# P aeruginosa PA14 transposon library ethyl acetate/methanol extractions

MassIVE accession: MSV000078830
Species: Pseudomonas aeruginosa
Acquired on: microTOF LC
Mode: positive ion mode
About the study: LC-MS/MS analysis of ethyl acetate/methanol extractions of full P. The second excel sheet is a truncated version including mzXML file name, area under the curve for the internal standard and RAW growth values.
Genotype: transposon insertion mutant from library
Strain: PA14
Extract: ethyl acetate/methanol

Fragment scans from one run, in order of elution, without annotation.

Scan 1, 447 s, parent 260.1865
strong (>30%): 175.066 147.067 159.070 186.050 144.075 188.081
medium (5-30%): 146.064 158.061 173.078 255.717

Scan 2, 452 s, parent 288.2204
strong (>30%): 186.058 286.180 175.065 146.063
medium (5-30%): 147.074 176.073 214.088 172.077 201.078 130.071 200.067 202.091 188.074 133.047 158.055 156.082

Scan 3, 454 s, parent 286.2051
strong (>30%): 175.065 186.058 188.069
medium (5-30%): 187.069 284.310 189.140 158.055 266.157 146.050 185.086 147.066 91.058 130.072 284.194 159.067 202.096

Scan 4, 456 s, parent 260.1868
strong (>30%): 175.068 258.157
medium (5-30%): 172.081 146.059 158.064 188.079 200.110 159.068 176.079 186.869 181.085 147.067 158.923

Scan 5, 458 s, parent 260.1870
strong (>30%): 175.067 176.072 146.063 188.077 147.075
medium (5-30%): 159.068 258.150 130.058 186.065 172.082 184.074 162.061 133.073 187.061

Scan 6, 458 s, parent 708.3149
strong (>30%): 667.240 669.243 668.240
medium (5-30%): 651.212 383.091 670.250 333.065 433.125 477.163 461.080 653.209 317.038 611.192 385.089 685.253 435.125 636.182 652.219 260.162 315.059 335.050 671.206

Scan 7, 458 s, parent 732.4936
strong (>30%): 526.273 676.373 258.152 162.056 590.695 679.738
medium (5-30%): 527.282 288.199 426.182 620.310 212.101 206.164 259.152 404.217 335.180 197.131 529.365 191.146 452.202 146.064 188.135 338.116

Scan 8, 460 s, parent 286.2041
strong (>30%): 175.069 188.074 186.062 201.079
medium (5-30%): 184.083 284.343 240.144 230.116 146.064 147.079 168.084 198.100 179.152 204.120 284.207 158.065 172.082 185.096 174.069 202.094

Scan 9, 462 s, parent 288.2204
strong (>30%): 286.182 175.067
medium (5-30%): 186.061 176.077 187.061 158.065 210.086 174.056 202.096 162.057 198.092 188.074 177.068 159.077 214.092 216.102 199.097

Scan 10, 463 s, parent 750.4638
strong (>30%): 709.381 710.388
medium (5-30%): 711.395 712.371 693.342 217.106 226.955 439.187 709.664 555.211 695.357 694.355 333.072 147.122 653.309 209.150 315.058 210.165 302.225 385.173
weak (<5%): 403.207 245.078

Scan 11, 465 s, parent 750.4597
strong (>30%): 709.382 710.384
medium (5-30%): 711.380 694.354 693.332 712.381 720.533 703.321 571.259 376.824 334.084 677.313 522.235 252.092
weak (<5%): 162.056 540.291 541.314 288.131 695.345 542.234 524.306 748.500

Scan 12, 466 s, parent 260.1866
strong (>30%): 175.066 189.080
medium (5-30%): 158.067 258.149 186.056 147.076 176.072 185.078 188.081 169.076 146.067 159.075 174.077 199.114 131.063 162.064
